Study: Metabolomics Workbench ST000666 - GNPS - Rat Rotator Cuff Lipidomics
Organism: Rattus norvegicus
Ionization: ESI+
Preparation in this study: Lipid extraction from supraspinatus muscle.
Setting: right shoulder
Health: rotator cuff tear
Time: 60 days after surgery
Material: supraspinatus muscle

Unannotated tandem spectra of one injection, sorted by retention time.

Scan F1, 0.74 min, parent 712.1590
521.140 <14> | 594.166 <11> | 614.180 <8> | 638.155 <20> | 652.136 <19> | 656.166 <100> | 670.148 <19> | 672.141 <10> | 698.173 <45> | 712.158 <22>

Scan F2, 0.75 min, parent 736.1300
557.164 <5> | 616.177 <100> | 617.181 <5> | 618.182 <11> | 656.166 <3> | 674.228 <10> | 676.233 <4> | 694.126 <3> | 734.253 <3> | 736.132 <17>

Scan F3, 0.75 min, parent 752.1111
616.177 <100> | 617.178 <10> | 618.182 <32> | 656.162 <7> | 674.229 <6> | 676.236 <6> | 694.126 <10> | 710.106 <7> | 736.131 <37> | 752.110 <71>

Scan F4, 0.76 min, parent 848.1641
557.163 <8> | 616.178 <100> | 654.138 <1> | 672.143 <1> | 810.208 <35> | 848.162 <18>

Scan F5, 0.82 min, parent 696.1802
496.161 <2> | 519.145 <13> | 577.150 <3> | 592.175 <9> | 610.182 <3> | 624.158 <6> | 636.163 <27> | 654.170 <100> | 672.168 <8> | 696.181 <53>

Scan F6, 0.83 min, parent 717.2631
613.147 <23> | 616.175 <93> | 617.180 <7> | 619.181 <8> | 654.171 <31> | 657.137 <33> | 674.147 <10> | 675.147 <100> | 696.183 <16> | 717.261 <7>

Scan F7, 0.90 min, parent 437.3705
357.239 <9> | 357.315 <4> | 367.300 <8> | 384.329 <13> | 385.310 <26> | 402.337 <25> | 403.320 <10> | 419.365 <7> | 420.348 <18> | 437.374 <100>

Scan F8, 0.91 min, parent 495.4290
59.063 <19> | 357.241 <11> | 384.327 <5> | 385.311 <7> | 402.339 <8> | 403.322 <5> | 420.349 <5> | 437.198 <4> | 437.375 <51> | 495.427 <100>

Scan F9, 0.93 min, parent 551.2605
59.064 <9> | 357.244 <6> | 402.337 <3> | 437.374 <25> | 490.981 <4> | 495.115 <2> | 495.248 <10> | 495.310 <5> | 495.426 <86> | 551.266 <100>

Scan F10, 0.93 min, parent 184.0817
82.999 <47> | 101.008 <100> | 111.003 <54> | 119.019 <23> | 124.024 <31> | 142.035 <19> | 143.016 <4> | 143.054 <32> | 161.029 <4> | 161.065 <23>

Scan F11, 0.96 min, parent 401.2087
59.063 <100> | 272.959 <1> | 340.994 <1> | 365.135 <18> | 381.110 <70> | 381.271 <2> | 401.207 <31>

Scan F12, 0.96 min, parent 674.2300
401.208 <1> | 555.169 <1> | 557.164 <6> | 614.182 <29> | 616.178 <100> | 674.231 <20>

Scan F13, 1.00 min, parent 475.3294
256.967 <5> | 274.974 <11> | 312.020 <4> | 335.078 <4> | 335.127 <13> | 335.231 <23> | 335.253 <6> | 335.293 <9> | 414.960 <4> | 475.329 <100>

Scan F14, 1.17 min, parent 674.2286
398.328 <2> | 555.170 <1> | 557.164 <6> | 614.182 <23> | 616.178 <100> | 674.231 <20>

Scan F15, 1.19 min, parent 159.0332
54.990 <6> | 56.966 <2> | 71.955 <14> | 98.977 <30> | 149.023 <100>

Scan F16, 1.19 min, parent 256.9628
98.977 <6> | 136.932 <6> | 149.022 <3> | 172.942 <3> | 195.036 <100> | 196.946 <4> | 214.950 <2> | 237.083 <35> | 237.170 <3> | 256.962 <16>

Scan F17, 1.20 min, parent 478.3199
199.072 <4> | 272.954 <2> | 277.008 <3> | 279.091 <3> | 301.144 <5> | 314.967 <3> | 399.249 <10> | 399.331 <11> | 434.260 <6> | 478.322 <100>

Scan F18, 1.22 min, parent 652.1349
184.073 <25> | 520.348 <6> | 531.241 <5> | 544.341 <37> | 550.351 <3> | 557.139 <2> | 568.340 <100> | 590.323 <17> | 590.433 <3> | 652.139 <47>

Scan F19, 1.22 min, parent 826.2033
184.074 <8> | 544.341 <31> | 568.340 <100> | 590.326 <22> | 593.120 <6> | 614.161 <11> | 616.175 <20> | 632.174 <54> | 652.136 <80> | 826.200 <72>

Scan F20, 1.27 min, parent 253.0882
59.063 <43> | 88.937 <2> | 116.968 <36> | 134.979 <3> | 152.989 <3> | 195.036 <100> | 253.089 <6>

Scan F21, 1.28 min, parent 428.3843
59.064 <71> | 136.060 <26> | 195.035 <100> | 227.127 <47> | 253.091 <13> | 295.042 <20> | 313.044 <10> | 356.201 <11> | 356.275 <12> | 428.386 <65>

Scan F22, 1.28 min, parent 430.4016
59.063 <81> | 165.094 <19> | 195.035 <60> | 227.127 <31> | 253.091 <17> | 295.038 <51> | 356.286 <29> | 356.324 <21> | 428.384 <100> | 430.398 <63>

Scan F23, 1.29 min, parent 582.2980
162.955 <3> | 203.179 <3> | 269.226 <3> | 330.280 <2> | 361.274 <100> | 430.394 <1> | 484.287 <2> | 502.293 <62> | 523.221 <13> | 582.296 <53>

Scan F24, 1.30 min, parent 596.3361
184.073 <61> | 269.227 <1> | 286.104 <1> | 361.274 <28> | 455.333 <2> | 502.293 <23> | 523.224 <13> | 582.294 <59> | 594.454 <1> | 596.336 <100>

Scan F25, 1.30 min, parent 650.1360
184.073 <13> | 361.273 <4> | 502.296 <6> | 523.222 <5> | 555.149 <5> | 582.293 <10> | 591.127 <8> | 596.337 <50> | 614.162 <5> | 650.139 <100>

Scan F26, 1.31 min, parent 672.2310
502.294 <2> | 555.152 <9> | 582.298 <5> | 591.126 <7> | 596.336 <19> | 614.180 <60> | 631.202 <5> | 650.139 <100> | 654.133 <3> | 672.239 <11>

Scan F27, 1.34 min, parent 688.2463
498.149 <2> | 499.153 <5> | 557.164 <4> | 558.166 <32> | 616.181 <4> | 617.181 <100> | 628.197 <2> | 630.195 <32> | 677.239 <1> | 688.248 <7>

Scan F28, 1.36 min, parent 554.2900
184.073 <29> | 413.271 <70> | 483.254 <2> | 502.335 <2> | 520.342 <16> | 526.327 <6> | 542.324 <6> | 544.342 <100> | 552.546 <1> | 554.289 <50>

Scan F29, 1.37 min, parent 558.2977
184.075 <3> | 411.985 <3> | 413.268 <100> | 499.223 <7> | 520.340 <14> | 526.331 <6> | 542.326 <8> | 544.341 <76> | 554.288 <67> | 558.299 <35>

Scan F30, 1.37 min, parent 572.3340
184.073 <100> | 413.269 <24> | 499.224 <5> | 544.330 <9> | 544.353 <7> | 554.288 <19> | 558.297 <14> | 570.354 <84> | 570.410 <7> | 572.336 <89>

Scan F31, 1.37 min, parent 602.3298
184.073 <82> | 413.268 <12> | 499.218 <4> | 544.341 <27> | 554.290 <18> | 558.296 <12> | 570.357 <65> | 570.440 <5> | 572.338 <100> | 602.338 <25>

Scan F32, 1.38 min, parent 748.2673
559.178 <3> | 570.357 <3> | 572.334 <3> | 617.180 <13> | 618.182 <100> | 630.193 <71> | 661.455 <4> | 678.482 <20> | 688.247 <9> | 748.270 <4>

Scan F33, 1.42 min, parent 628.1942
337.275 <34> | 371.053 <4> | 434.262 <4> | 460.277 <7> | 478.315 <100> | 568.231 <5> | 570.359 <4> | 616.175 <4> | 617.187 <6> | 628.199 <45>

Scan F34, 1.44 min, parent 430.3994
59.064 <100> | 195.036 <37> | 319.297 <8> | 332.334 <98> | 336.332 <15> | 337.312 <11> | 354.336 <50> | 355.323 <18> | 372.347 <32> | 430.398 <74>

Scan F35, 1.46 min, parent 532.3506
387.291 <42> | 389.269 <100> | 391.272 <7> | 435.365 <9> | 452.392 <13> | 496.340 <38> | 528.312 <27> | 530.227 <6> | 530.286 <59> | 532.354 <6>

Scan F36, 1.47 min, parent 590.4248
184.073 <16> | 247.206 <5> | 291.232 <10> | 403.234 <5> | 447.255 <5> | 529.375 <24> | 546.356 <54> | 546.399 <54> | 573.400 <28> | 590.427 <100>

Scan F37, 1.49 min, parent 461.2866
59.063 <51> | 217.018 <100> | 217.113 <6> | 217.160 <6> | 232.987 <3> | 269.006 <3> | 400.983 <4> | 418.224 <3> | 419.036 <4> | 461.280 <33>

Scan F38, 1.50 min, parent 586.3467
184.073 <94> | 185.075 <14> | 217.019 <6> | 291.231 <9> | 530.376 <44> | 547.269 <10> | 547.286 <13> | 547.359 <100> | 547.403 <89> | 586.351 <67>

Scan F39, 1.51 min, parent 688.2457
184.073 <27> | 530.380 <10> | 547.383 <58> | 557.163 <6> | 586.317 <5> | 586.352 <36> | 586.457 <3> | 628.194 <7> | 630.193 <100> | 688.245 <28>

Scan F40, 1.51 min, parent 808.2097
547.360 <4> | 547.405 <3> | 586.353 <6> | 614.183 <97> | 616.182 <4> | 628.197 <3> | 630.192 <35> | 688.248 <6> | 688.522 <4> | 808.211 <100>

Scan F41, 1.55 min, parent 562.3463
184.073 <27> | 313.273 <11> | 359.207 <5> | 441.321 <3> | 458.347 <5> | 459.250 <45> | 485.350 <14> | 502.379 <22> | 518.324 <100> | 562.348 <26>

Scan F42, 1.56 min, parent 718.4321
184.073 <28> | 459.248 <7> | 485.346 <3> | 502.375 <5> | 518.322 <16> | 562.348 <13> | 617.181 <6> | 676.135 <4> | 700.423 <3> | 718.431 <100>

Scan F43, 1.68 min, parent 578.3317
104.107 <4> | 462.283 <3> | 475.222 <10> | 478.328 <3> | 480.292 <5> | 518.313 <4> | 519.253 <2> | 534.295 <46> | 560.324 <2> | 578.330 <100>

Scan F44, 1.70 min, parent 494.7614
239.239 <2> | 282.280 <7> | 312.289 <1> | 313.273 <85> | 393.007 <3> | 393.240 <6> | 436.283 <28> | 450.192 <2> | 452.867 <2> | 454.293 <100>

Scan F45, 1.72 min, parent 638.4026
184.073 <33> | 371.231 <2> | 415.282 <3> | 497.340 <3> | 498.346 <14> | 539.414 <10> | 556.303 <4> | 556.442 <38> | 580.361 <10> | 638.403 <100>

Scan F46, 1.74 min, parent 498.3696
104.108 <15> | 184.073 <100> | 185.077 <50> | 186.078 <37> | 339.290 <99> | 421.353 <25> | 426.359 <45> | 438.185 <6> | 438.377 <23> | 480.328 <95>

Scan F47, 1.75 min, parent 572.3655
184.073 <45> | 426.355 <5> | 480.333 <12> | 498.345 <100> | 501.242 <10> | 513.167 <4> | 543.394 <6> | 560.310 <79> | 560.421 <9> | 572.371 <66>

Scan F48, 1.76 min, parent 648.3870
184.073 <31> | 419.188 <1> | 463.339 <1> | 478.265 <1> | 534.299 <2> | 572.368 <1> | 592.506 <1> | 594.314 <15> | 594.378 <100> | 648.388 <27>

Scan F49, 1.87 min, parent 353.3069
151.096 <6> | 232.985 <6> | 250.992 <5> | 282.280 <28> | 293.005 <5> | 333.299 <100> | 335.296 <38> | 350.222 <5> | 350.327 <19> | 353.310 <10>

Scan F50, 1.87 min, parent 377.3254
195.037 <67> | 256.965 <35> | 282.280 <36> | 319.196 <28> | 333.301 <100> | 335.293 <78> | 353.309 <26> | 371.056 <66> | 371.252 <41> | 377.324 <78>

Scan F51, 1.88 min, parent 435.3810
59.063 <5> | 195.122 <16> | 269.003 <3> | 311.014 <5> | 319.198 <4> | 333.302 <3> | 377.328 <100> | 391.363 <4> | 394.354 <20> | 435.379 <9>

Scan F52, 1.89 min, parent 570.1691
377.328 <45> | 389.307 <11> | 394.359 <13> | 435.382 <11> | 485.264 <40> | 511.148 <22> | 530.327 <16> | 544.195 <16> | 544.339 <100> | 570.171 <73>

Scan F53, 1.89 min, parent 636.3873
184.073 <54> | 376.326 <1> | 377.326 <2> | 485.261 <2> | 511.164 <1> | 544.340 <5> | 570.171 <7> | 622.404 <60> | 634.373 <1> | 636.389 <100>

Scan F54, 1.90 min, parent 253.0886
59.063 <36> | 88.937 <2> | 116.968 <31> | 134.978 <2> | 152.989 <2> | 195.036 <100> | 253.090 <8>

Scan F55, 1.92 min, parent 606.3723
184.073 <17> | 240.100 <2> | 308.295 <1> | 339.292 <13> | 462.294 <4> | 465.318 <3> | 480.345 <100> | 548.372 <1> | 588.053 <2> | 606.377 <41>

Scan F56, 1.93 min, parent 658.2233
184.073 <7> | 475.302 <4> | 480.342 <8> | 558.169 <6> | 599.294 <5> | 606.377 <26> | 616.177 <17> | 617.179 <100> | 641.484 <5> | 658.224 <52>

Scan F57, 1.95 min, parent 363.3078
217.016 <15> | 274.975 <13> | 277.011 <7> | 298.275 <7> | 303.208 <8> | 303.230 <9> | 319.194 <100> | 321.229 <18> | 336.163 <7> | 337.207 <48>

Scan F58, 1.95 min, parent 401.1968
195.122 <16> | 274.975 <20> | 298.272 <16> | 319.196 <85> | 320.200 <19> | 321.228 <36> | 337.204 <51> | 363.310 <100> | 380.334 <21> | 401.197 <98>

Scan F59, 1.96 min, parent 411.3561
59.064 <15> | 217.018 <100> | 303.216 <7> | 319.192 <44> | 320.201 <7> | 321.231 <19> | 337.208 <14> | 363.310 <39> | 401.198 <35> | 401.336 <12>

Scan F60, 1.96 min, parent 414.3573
217.018 <56> | 319.195 <23> | 320.201 <6> | 337.207 <10> | 355.287 <9> | 363.312 <18> | 401.197 <18> | 401.346 <9> | 411.373 <7> | 414.361 <100>

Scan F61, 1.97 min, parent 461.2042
217.018 <14> | 319.195 <10> | 337.206 <8> | 355.284 <6> | 363.316 <12> | 401.199 <28> | 401.230 <8> | 411.049 <12> | 414.358 <100> | 461.204 <8>

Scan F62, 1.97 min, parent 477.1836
319.198 <46> | 337.205 <25> | 355.287 <10> | 401.193 <50> | 414.306 <10> | 414.358 <96> | 414.397 <10> | 461.238 <13> | 461.288 <20> | 477.188 <100>

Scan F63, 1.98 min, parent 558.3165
319.193 <8> | 401.199 <10> | 414.359 <19> | 417.303 <100> | 461.290 <7> | 477.184 <37> | 477.368 <8> | 479.231 <6> | 495.194 <6> | 558.319 <42>

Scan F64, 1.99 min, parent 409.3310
151.075 <11> | 165.091 <12> | 177.091 <9> | 191.107 <8> | 195.036 <14> | 251.165 <5> | 265.179 <5> | 283.263 <100> | 402.357 <83> | 409.332 <45>

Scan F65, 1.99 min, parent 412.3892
59.064 <92> | 151.076 <10> | 165.092 <11> | 177.094 <10> | 205.123 <9> | 283.264 <100> | 293.210 <17> | 402.359 <96> | 409.333 <79> | 412.388 <55>

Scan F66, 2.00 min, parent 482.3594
104.108 <7> | 184.072 <7> | 266.285 <36> | 284.297 <19> | 402.360 <6> | 409.330 <8> | 420.288 <10> | 421.353 <7> | 438.297 <100> | 482.360 <76>

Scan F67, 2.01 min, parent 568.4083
104.108 <2> | 184.073 <12> | 473.265 <4> | 489.238 <2> | 492.344 <5> | 510.356 <100> | 532.337 <7> | 548.311 <12> | 548.369 <4> | 568.407 <8>

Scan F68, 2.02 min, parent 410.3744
59.063 <100> | 71.086 <3> | 149.024 <9> | 151.075 <2> | 165.091 <5> | 178.094 <4> | 262.191 <3> | 304.242 <4> | 369.210 <10> | 410.374 <50>

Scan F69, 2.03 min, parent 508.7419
180.107 <7> | 184.074 <9> | 369.207 <35> | 374.320 <8> | 410.340 <31> | 410.375 <100> | 467.182 <10> | 467.380 <24> | 467.390 <13> | 467.409 <7>

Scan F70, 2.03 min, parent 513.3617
184.074 <12> | 185.076 <8> | 186.077 <11> | 369.215 <7> | 410.336 <5> | 410.376 <21> | 467.389 <4> | 495.357 <10> | 508.372 <6> | 513.365 <100>

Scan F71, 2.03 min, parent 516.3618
184.073 <15> | 185.076 <10> | 186.077 <10> | 410.375 <13> | 457.295 <12> | 495.341 <4> | 495.357 <8> | 508.358 <6> | 513.366 <100> | 516.361 <38>

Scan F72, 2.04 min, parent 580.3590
184.074 <51> | 495.348 <6> | 511.355 <13> | 512.365 <49> | 513.369 <19> | 516.366 <16> | 553.422 <17> | 570.360 <6> | 570.464 <46> | 580.365 <100>

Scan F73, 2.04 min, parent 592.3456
104.108 <8> | 184.073 <48> | 512.365 <5> | 533.281 <3> | 534.356 <3> | 570.174 <4> | 570.444 <3> | 580.361 <82> | 580.407 <3> | 592.344 <100>

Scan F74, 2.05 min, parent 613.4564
104.106 <4> | 463.212 <5> | 489.227 <4> | 492.274 <10> | 548.298 <10> | 580.365 <12> | 592.347 <17> | 608.325 <100> | 608.393 <5> | 613.454 <17>

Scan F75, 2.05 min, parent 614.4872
489.237 <8> | 492.276 <9> | 532.335 <9> | 548.305 <10> | 555.170 <16> | 580.366 <16> | 592.346 <25> | 597.458 <14> | 608.326 <100> | 614.482 <90>

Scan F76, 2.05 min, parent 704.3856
184.073 <37> | 510.357 <100> | 555.168 <11> | 608.323 <18> | 614.183 <49> | 614.333 <8> | 614.482 <25> | 646.416 <9> | 660.423 <62> | 704.385 <18>

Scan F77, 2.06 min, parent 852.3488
184.074 <6> | 510.355 <40> | 608.327 <5> | 614.182 <10> | 614.486 <5> | 616.176 <10> | 660.423 <12> | 704.389 <5> | 704.447 <8> | 852.358 <100>

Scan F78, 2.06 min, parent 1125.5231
510.355 <8> | 614.186 <2> | 614.487 <1> | 616.180 <11> | 660.424 <3> | 704.394 <2> | 704.446 <1> | 852.255 <5> | 852.359 <57> | 1125.531 <100>

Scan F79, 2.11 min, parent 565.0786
184.073 <1> | 195.036 <25> | 268.950 <3> | 295.001 <1> | 310.997 <5> | 329.008 <14> | 353.046 <2> | 371.054 <100> | 565.083 <7>

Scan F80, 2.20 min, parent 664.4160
184.073 <28> | 523.391 <1> | 606.376 <1> | 606.414 <1> | 617.148 <2> | 619.179 <1> | 620.173 <1> | 635.173 <1> | 647.363 <2> | 664.419 <100>

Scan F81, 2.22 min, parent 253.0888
59.064 <38> | 88.938 <1> | 116.968 <35> | 134.979 <3> | 152.989 <2> | 195.036 <100> | 217.017 <2> | 237.082 <5> | 253.090 <7>

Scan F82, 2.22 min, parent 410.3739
59.064 <33> | 149.021 <8> | 195.035 <100> | 253.087 <5> | 268.949 <5> | 310.999 <4> | 329.012 <5> | 353.043 <3> | 371.052 <31> | 410.374 <21>

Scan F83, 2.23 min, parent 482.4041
195.037 <34> | 239.148 <27> | 283.175 <24> | 371.051 <18> | 378.203 <23> | 410.373 <35> | 421.353 <100> | 438.377 <59> | 465.375 <37> | 482.402 <58>

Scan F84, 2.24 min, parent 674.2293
184.073 <4> | 498.150 <2> | 557.164 <13> | 614.181 <18> | 616.177 <100> | 672.425 <16> | 674.231 <16>

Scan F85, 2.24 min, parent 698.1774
521.142 <2> | 557.164 <11> | 614.181 <18> | 616.177 <100> | 638.155 <9> | 656.170 <13> | 672.422 <9> | 674.226 <12> | 674.428 <6> | 698.181 <11>

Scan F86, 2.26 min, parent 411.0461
217.017 <100> | 245.228 <4> | 263.236 <6> | 295.195 <16> | 313.204 <59> | 331.215 <7> | 337.271 <4> | 355.219 <4> | 355.283 <5> | 411.049 <12>

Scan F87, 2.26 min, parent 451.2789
217.018 <100> | 263.235 <5> | 295.194 <9> | 313.206 <33> | 331.213 <7> | 337.276 <7> | 355.260 <5> | 355.287 <6> | 411.053 <11> | 451.277 <5>

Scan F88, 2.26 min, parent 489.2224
217.017 <55> | 232.983 <21> | 245.225 <5> | 250.994 <21> | 269.007 <9> | 295.195 <10> | 313.206 <30> | 411.044 <9> | 451.295 <6> | 489.222 <100>

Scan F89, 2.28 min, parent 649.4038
184.073 <16> | 463.344 <4> | 491.259 <7> | 524.370 <26> | 533.323 <7> | 604.351 <4> | 622.337 <11> | 622.367 <18> | 622.407 <46> | 649.404 <100>

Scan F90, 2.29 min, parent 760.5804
184.072 <9> | 524.373 <6> | 589.394 <3> | 616.177 <3> | 622.352 <7> | 622.406 <15> | 649.161 <3> | 649.402 <69> | 743.552 <8> | 760.578 <100>

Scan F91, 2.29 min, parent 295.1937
56.968 <4> | 116.967 <8> | 152.986 <3> | 195.036 <50> | 215.089 <3> | 237.083 <46> | 243.128 <3> | 277.038 <3> | 277.270 <3> | 295.195 <100>

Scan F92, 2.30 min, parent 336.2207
195.035 <8> | 234.908 <3> | 237.079 <11> | 252.911 <2> | 295.195 <76> | 312.220 <2> | 313.205 <100> | 327.223 <2> | 331.218 <13> | 336.217 <7>

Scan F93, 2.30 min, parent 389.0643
116.968 <11> | 134.978 <2> | 152.989 <1> | 195.035 <100> | 295.196 <5> | 313.206 <17> | 329.010 <1> | 331.217 <2> | 371.055 <16> | 389.066 <5>

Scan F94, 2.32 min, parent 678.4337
184.073 <26> | 428.373 <3> | 484.121 <4> | 573.416 <2> | 616.187 <2> | 617.181 <12> | 618.183 <86> | 650.139 <14> | 650.439 <100> | 678.434 <49>

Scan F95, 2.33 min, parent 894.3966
184.073 <8> | 559.169 <6> | 617.183 <12> | 618.183 <100> | 638.161 <7> | 650.437 <36> | 656.172 <22> | 678.437 <36> | 678.478 <5> | 894.400 <29>

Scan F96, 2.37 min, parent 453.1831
217.017 <15> | 259.065 <47> | 281.303 <10> | 319.193 <16> | 337.206 <7> | 393.176 <8> | 393.230 <7> | 435.306 <6> | 436.371 <6> | 453.184 <100>

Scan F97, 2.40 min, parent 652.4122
184.073 <14> | 371.229 <4> | 506.361 <5> | 508.368 <8> | 524.371 <43> | 525.376 <17> | 526.378 <100> | 567.452 <14> | 584.473 <57> | 634.379 <3>

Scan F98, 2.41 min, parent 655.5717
524.365 <37> | 525.377 <13> | 526.374 <64> | 579.505 <14> | 584.474 <44> | 614.179 <46> | 652.142 <69> | 652.335 <23> | 652.421 <100> | 655.571 <60>

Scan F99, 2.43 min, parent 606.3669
104.107 <5> | 341.305 <5> | 487.280 <46> | 503.254 <18> | 506.296 <3> | 508.326 <3> | 524.371 <5> | 546.352 <77> | 562.325 <100> | 606.358 <87>

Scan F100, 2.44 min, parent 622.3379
104.108 <3> | 184.073 <22> | 477.225 <2> | 487.279 <5> | 503.247 <4> | 506.292 <8> | 546.353 <9> | 562.322 <19> | 606.363 <21> | 622.339 <100>

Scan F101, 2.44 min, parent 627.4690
104.107 <6> | 184.073 <13> | 447.220 <3> | 477.230 <4> | 506.293 <9> | 562.319 <13> | 606.357 <6> | 622.339 <100> | 622.408 <64> | 627.472 <62>

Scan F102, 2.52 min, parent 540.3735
59.063 <6> | 177.112 <9> | 285.280 <6> | 327.201 <25> | 341.307 <10> | 464.313 <6> | 480.205 <15> | 482.324 <31> | 523.421 <100> | 540.377 <56>

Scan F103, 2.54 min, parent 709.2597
342.917 <6> | 427.012 <36> | 445.021 <67> | 482.325 <5> | 523.419 <19> | 540.377 <11> | 540.446 <42> | 649.159 <5> | 651.138 <5> | 709.268 <100>

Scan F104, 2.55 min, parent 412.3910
59.063 <100> | 184.074 <3> | 217.019 <24> | 218.021 <22> | 267.101 <3> | 311.014 <3> | 348.326 <2> | 366.337 <7> | 371.226 <38> | 412.392 <70>

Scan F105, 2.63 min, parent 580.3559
283.183 <22> | 367.320 <37> | 439.340 <92> | 479.395 <83> | 496.333 <27> | 496.421 <100> | 508.342 <50> | 508.373 <36> | 520.258 <22> | 580.355 <58>

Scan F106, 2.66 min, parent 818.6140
184.073 <12> | 581.239 <6> | 637.306 <10> | 640.317 <6> | 658.172 <8> | 659.288 <92> | 695.357 <100> | 700.185 <7> | 700.454 <65> | 818.623 <87>

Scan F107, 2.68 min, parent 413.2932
59.063 <46> | 232.985 <7> | 269.005 <10> | 279.093 <22> | 279.308 <9> | 311.015 <12> | 367.248 <11> | 369.274 <9> | 395.284 <16> | 413.294 <100>

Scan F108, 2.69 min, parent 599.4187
59.063 <15> | 311.014 <9> | 367.250 <8> | 395.281 <12> | 411.305 <20> | 413.301 <97> | 413.394 <30> | 523.361 <11> | 541.360 <7> | 599.422 <100>

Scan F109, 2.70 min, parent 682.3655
558.170 <7> | 599.425 <7> | 615.185 <27> | 616.175 <22> | 617.182 <100> | 637.309 <7> | 675.186 <10> | 675.246 <41> | 675.442 <23> | 682.367 <47>

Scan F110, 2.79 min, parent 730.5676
177.113 <2> | 184.073 <17> | 221.141 <2> | 311.296 <8> | 355.323 <1> | 430.391 <15> | 520.376 <9> | 538.388 <100> | 713.538 <6> | 730.570 <56>

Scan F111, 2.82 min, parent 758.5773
184.073 <33> | 247.238 <5> | 265.252 <9> | 339.288 <16> | 357.299 <13> | 656.160 <5> | 674.168 <3> | 698.168 <5> | 700.455 <2> | 758.572 <100>

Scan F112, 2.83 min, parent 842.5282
184.073 <12> | 648.170 <7> | 672.129 <1> | 758.226 <1> | 758.394 <1> | 758.470 <5> | 758.570 <26> | 824.520 <3> | 824.553 <1> | 842.518 <100>

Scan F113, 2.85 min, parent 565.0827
195.035 <27> | 294.316 <13> | 312.329 <8> | 329.010 <10> | 371.055 <100> | 448.319 <8> | 466.328 <57> | 508.382 <16> | 559.399 <15> | 565.084 <8>

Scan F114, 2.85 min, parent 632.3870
195.036 <31> | 294.314 <10> | 312.323 <6> | 329.007 <13> | 371.056 <100> | 466.332 <33> | 491.370 <10> | 508.378 <13> | 559.382 <6> | 632.390 <20>

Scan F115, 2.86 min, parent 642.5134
195.036 <10> | 329.007 <8> | 371.057 <54> | 466.327 <24> | 491.374 <17> | 559.385 <7> | 625.496 <8> | 632.172 <22> | 632.386 <17> | 642.517 <100>

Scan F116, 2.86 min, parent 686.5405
184.071 <7> | 329.009 <6> | 371.056 <39> | 466.334 <19> | 491.375 <14> | 625.485 <29> | 632.175 <16> | 632.385 <13> | 642.516 <100> | 686.544 <33>

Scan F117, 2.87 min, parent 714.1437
184.073 <20> | 616.175 <24> | 642.515 <39> | 652.139 <18> | 654.132 <35> | 672.139 <72> | 686.435 <25> | 686.543 <31> | 712.457 <100> | 714.148 <94>

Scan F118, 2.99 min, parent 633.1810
355.071 <15> | 371.101 <29> | 493.410 <14> | 498.149 <10> | 510.443 <16> | 537.434 <57> | 554.463 <100> | 571.180 <14> | 616.177 <41> | 633.182 <39>
